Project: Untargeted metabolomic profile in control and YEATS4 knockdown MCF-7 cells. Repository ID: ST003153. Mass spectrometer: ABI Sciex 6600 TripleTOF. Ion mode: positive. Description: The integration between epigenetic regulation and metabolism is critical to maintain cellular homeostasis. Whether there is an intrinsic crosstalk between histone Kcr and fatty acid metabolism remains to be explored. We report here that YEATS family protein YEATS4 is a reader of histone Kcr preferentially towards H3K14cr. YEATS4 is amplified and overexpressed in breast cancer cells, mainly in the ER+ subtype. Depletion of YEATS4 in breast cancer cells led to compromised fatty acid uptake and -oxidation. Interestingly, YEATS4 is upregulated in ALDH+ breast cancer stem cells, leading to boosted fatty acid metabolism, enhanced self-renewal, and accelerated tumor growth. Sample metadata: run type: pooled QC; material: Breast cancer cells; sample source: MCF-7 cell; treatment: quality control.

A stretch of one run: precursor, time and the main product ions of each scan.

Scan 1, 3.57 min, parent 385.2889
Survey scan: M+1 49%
Ion m/z	Abund
295.209	1.00
239.742	0.50
238.299	0.50
237.131	0.50
225.811	1.00
200.809	0.50
194.932	1.00
136.067	0.50
134.096	0.50
131.091	1.00
129.058	0.50
119.088	0.50
107.092	0.50
105.075	0.50
98.983	0.50
91.060	0.50
79.056	0.50
67.056	0.50

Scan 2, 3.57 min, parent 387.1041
Ion m/z	Abund
369.092	0.14
296.952	0.14
219.105	0.14
203.096	0.07
201.904	0.07
198.965	0.07
194.847	0.07
194.193	0.07
193.850	0.07
161.136	0.07
137.067	0.07
136.062	1.00
117.053	0.07
95.089	0.14
94.031	0.07
86.099	0.07
59.060	0.22
41.033	0.07

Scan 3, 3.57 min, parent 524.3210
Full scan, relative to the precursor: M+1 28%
Ion m/z	Abund
339.301	1.00
265.259	0.04
109.104	0.04
106.053	0.04
83.087	0.05
81.072	0.04

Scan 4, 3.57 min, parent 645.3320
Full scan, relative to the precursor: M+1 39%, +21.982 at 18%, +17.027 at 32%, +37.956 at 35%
Ion m/z	Abund
645.324	0.14
385.291	0.28
357.683	0.07
352.292	0.14
349.076	0.07
339.306	1.00
335.985	0.07
335.077	0.07
283.032	0.14
253.242	0.07
185.985	0.07
167.804	0.07
161.141	0.07
155.005	0.07
149.129	0.07
143.004	0.07
135.115	0.07
85.942	0.07

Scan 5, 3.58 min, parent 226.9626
Ion m/z	Abund
167.202	0.43
167.073	0.43
165.039	0.43
164.203	0.43
161.082	0.43
160.002	0.43
154.939	0.50
152.157	0.43
151.057	0.43
150.933	0.43
144.019	0.50
134.870	0.50
125.986	0.50
112.916	0.50
108.057	1.00
103.007	0.50
96.080	0.50
71.071	0.50

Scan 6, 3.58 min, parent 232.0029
Ion m/z	Abund
214.088	0.50
189.136	0.50
186.135	0.50
156.087	0.43
155.037	0.43
154.813	0.43
145.080	0.43
142.991	0.43
141.859	0.43
136.049	0.50
121.064	0.50
113.970	0.50
100.053	0.50
98.973	1.00
96.045	0.50
95.088	0.50
70.903	0.50
56.969	0.50

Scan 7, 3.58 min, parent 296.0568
Ion m/z	Abund
224.126	0.14
223.988	0.42
219.097	0.14
205.808	0.14
201.018	0.14
183.002	0.28
180.059	0.14
164.955	0.14
149.026	0.42
140.148	0.28
136.064	0.14
135.044	0.14
101.058	0.14
85.029	0.94
60.081	0.14
59.052	0.14
58.064	0.14
46.065	1.00

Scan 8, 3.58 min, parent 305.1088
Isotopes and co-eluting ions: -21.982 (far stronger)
Ion m/z	Abund
292.845	0.50
288.088	0.50
287.111	0.50
257.096	0.50
226.961	1.00
214.954	0.50
214.044	1.00
200.057	0.50
189.020	0.50
179.063	0.50
167.088	0.50
158.047	1.00
154.062	0.50
150.060	0.50
128.988	0.50
120.087	0.50
58.048	0.50
46.068	0.50

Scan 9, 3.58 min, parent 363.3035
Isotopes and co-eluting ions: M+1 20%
Ion m/z	Abund
356.291	0.50
337.061	0.25
159.119	0.25
148.172	0.25
145.089	0.25
129.058	0.25
123.048	0.25
109.104	0.50
107.087	0.50
96.968	0.25
95.092	0.25
93.077	0.25
91.056	0.50
84.919	0.25
81.074	0.25
79.061	1.00
69.070	0.25
67.055	0.25

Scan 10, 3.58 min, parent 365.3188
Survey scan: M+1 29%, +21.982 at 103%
Ion m/z	Abund
300.733	0.50
296.732	0.50
271.158	0.50
253.877	0.50
241.995	0.50
238.951	0.50
234.897	0.43
205.220	0.50
184.009	0.50
175.836	0.50
170.047	0.50
166.088	0.50
161.084	1.00
149.132	0.50
144.888	0.50
124.997	0.50
67.052	0.50
55.045	0.50

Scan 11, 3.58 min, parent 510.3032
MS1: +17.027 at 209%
Ion m/z	Abund
456.446	0.12
419.752	0.12
410.219	0.12
409.835	0.12
390.094	0.12
388.902	0.12
345.402	0.12
338.277	0.12
325.289	1.00
318.955	0.12
311.276	0.25
298.723	0.12
279.295	0.12
266.185	0.12
192.023	0.12
151.081	0.25
103.048	0.12
59.059	0.12

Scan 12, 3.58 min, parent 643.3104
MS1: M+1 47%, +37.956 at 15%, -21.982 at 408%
Ion m/z	Abund
470.829	0.50
465.283	0.50
413.793	1.00
382.424	0.50
368.391	0.50
366.309	0.50
365.330	0.50
361.301	0.50
325.299	1.00
300.060	0.50
283.020	0.50
275.078	0.50
262.904	0.50
261.160	0.50
178.937	0.50
166.139	0.50
136.893	0.50
94.086	0.50

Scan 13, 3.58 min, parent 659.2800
Ion m/z	Abund
508.159	0.11
490.582	0.11
488.759	0.11
487.853	0.11
481.781	0.11
479.200	1.00
453.544	0.11
442.378	0.11
372.915	0.11
361.229	0.11
343.190	0.11
302.143	0.11
283.030	0.21
177.079	0.11
148.138	0.11
131.091	0.11
118.999	0.21
53.034	0.11

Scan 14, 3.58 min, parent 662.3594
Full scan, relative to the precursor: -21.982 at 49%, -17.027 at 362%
Ion m/z	Abund
482.229	0.12
481.976	0.12
481.211	0.12
479.200	0.12
471.543	0.24
449.400	0.12
392.020	0.12
385.288	1.00
351.100	0.12
349.189	0.12
329.778	0.12
312.878	0.12
305.877	0.12
155.010	0.12
142.111	0.12
121.047	0.12
120.934	0.12
79.061	0.12

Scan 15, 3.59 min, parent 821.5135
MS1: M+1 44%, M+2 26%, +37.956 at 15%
Ion m/z	Abund
821.523	1.00
690.408	1.00
325.002	0.50
322.236	0.50
307.783	0.50
290.122	0.50
273.129	0.50
265.978	0.50
226.844	0.50
219.957	0.50
186.045	0.50
181.834	0.50
151.112	0.50
147.180	0.50
135.969	0.50
128.013	0.50
112.073	0.50
106.958	0.50

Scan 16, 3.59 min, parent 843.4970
Ion m/z	Abund
843.488	1.00
715.882	0.50
605.567	0.50
470.716	0.25
458.496	0.25
420.458	0.25
419.470	0.25
409.459	0.25
405.352	0.25
393.792	0.25
387.183	0.25
364.117	0.50
308.861	0.50
295.006	0.25
212.175	0.25
101.113	0.25
97.873	0.25
83.048	0.25

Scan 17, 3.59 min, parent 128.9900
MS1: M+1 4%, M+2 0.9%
Ion m/z	Abund
111.063	0.05
86.099	0.10
84.083	1.00
83.063	0.21
82.055	0.26
81.044	0.10
71.928	0.05
70.071	0.05
59.062	0.05
56.965	0.82
56.052	0.52
55.055	0.05
47.042	0.04
46.022	0.04
44.052	0.05
43.030	0.05
42.037	0.10
41.039	0.05

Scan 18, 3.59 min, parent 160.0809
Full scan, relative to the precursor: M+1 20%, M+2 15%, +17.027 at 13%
Ion m/z	Abund
143.076	0.50
132.084	1.00
117.064	0.75
116.055	0.50
115.054	0.75
114.042	0.75
105.074	0.75
86.006	0.50
83.058	0.25
80.055	0.50
79.044	0.25
70.996	0.25
70.066	0.25
62.991	0.25
58.997	0.25
56.963	0.50
56.050	0.75
54.029	0.25

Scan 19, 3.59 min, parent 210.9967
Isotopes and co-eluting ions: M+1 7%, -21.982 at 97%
Ion m/z	Abund
128.991	0.17
110.977	0.07
100.993	0.75
56.965	1.00

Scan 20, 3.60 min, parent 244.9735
Ion m/z	Abund
170.035	0.23
154.937	0.23
142.036	1.00
120.084	0.71
114.041	0.46
112.927	0.12
108.051	0.12
102.967	0.58
102.041	0.12
100.994	0.35
98.980	0.12
96.045	0.12
91.038	0.12
86.989	0.12
85.012	0.35
81.060	0.12
80.050	0.58
70.067	0.12

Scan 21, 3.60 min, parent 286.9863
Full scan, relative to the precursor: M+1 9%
Ion m/z	Abund
214.961	0.15
198.961	0.07
196.950	0.07
175.082	0.07
174.083	0.04
172.946	0.07
171.981	0.04
154.939	0.09
152.061	0.09
148.063	0.04
136.066	1.00
82.030	0.04

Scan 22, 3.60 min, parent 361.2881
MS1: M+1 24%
Ion m/z	Abund
228.998	1.00
198.987	1.00
182.985	1.00
154.935	0.50
152.064	0.50
147.085	0.50
143.095	0.50
136.057	0.50
135.031	0.50
133.108	0.50
121.074	0.50
107.084	0.50
105.072	1.00
93.076	0.50
85.067	0.50
81.074	0.50
71.065	0.50
67.055	0.50

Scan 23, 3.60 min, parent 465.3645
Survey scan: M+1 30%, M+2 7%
Ion m/z	Abund
447.376	0.04
430.354	0.04
419.845	0.04
405.030	0.04
385.296	0.04
346.999	0.09
344.027	0.04
314.917	0.04
310.320	0.04
275.155	0.04
266.811	0.04
264.269	0.04
215.035	0.04
184.078	1.00
172.121	0.04
137.842	0.04
99.045	0.04
86.103	0.09

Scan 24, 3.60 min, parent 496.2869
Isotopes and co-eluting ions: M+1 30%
Ion m/z	Abund
311.272	1.00
184.079	0.08
135.113	0.05
121.108	0.05
99.083	0.08
83.090	0.05
81.074	0.05

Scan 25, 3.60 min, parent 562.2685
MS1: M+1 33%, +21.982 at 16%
Ion m/z	Abund
532.252	0.27
502.088	0.09
501.987	0.09
475.230	0.73
472.022	0.09
467.964	0.09
460.970	0.09
457.221	1.00
412.032	0.09
325.705	0.08
324.952	0.08
311.267	0.61
279.990	0.09
223.979	0.09
178.010	0.09
144.854	0.09
137.949	0.09
88.951	0.09

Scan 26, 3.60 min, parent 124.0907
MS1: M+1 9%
Ion m/z	Abund
111.008	0.04
83.000	0.06
81.057	0.04
80.054	0.04
42.035	1.00

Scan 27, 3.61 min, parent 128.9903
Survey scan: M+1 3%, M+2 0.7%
Ion m/z	Abund
111.057	0.07
106.080	0.07
87.938	0.07
84.080	0.52
83.060	0.29
82.055	0.62
81.046	0.07
70.026	0.07
69.013	0.07
68.049	0.07
66.098	0.07
59.059	0.07
56.966	1.00
56.051	0.29
44.055	0.07
42.035	0.22
41.037	0.07
40.022	0.06

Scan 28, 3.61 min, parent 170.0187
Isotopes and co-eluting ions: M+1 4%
Ion m/z	Abund
100.994	0.14
82.981	0.05
56.966	1.00

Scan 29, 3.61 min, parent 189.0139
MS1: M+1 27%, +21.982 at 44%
Ion m/z	Abund
172.091	0.10
106.971	0.06
100.994	0.10
98.978	1.00
98.100	0.06
91.054	0.06
86.008	0.06
84.084	0.06
71.956	0.13
56.967	0.16
54.986	0.13

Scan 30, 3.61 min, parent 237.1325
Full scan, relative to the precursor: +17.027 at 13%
Ion m/z	Abund
166.097	0.06
158.088	0.06
149.062	0.06
137.030	0.06
131.047	0.09
125.074	0.68
124.019	0.06
120.081	1.00
108.045	0.11
103.055	0.06
98.978	0.06
86.096	0.06
83.018	0.06
81.036	0.06
44.051	0.52
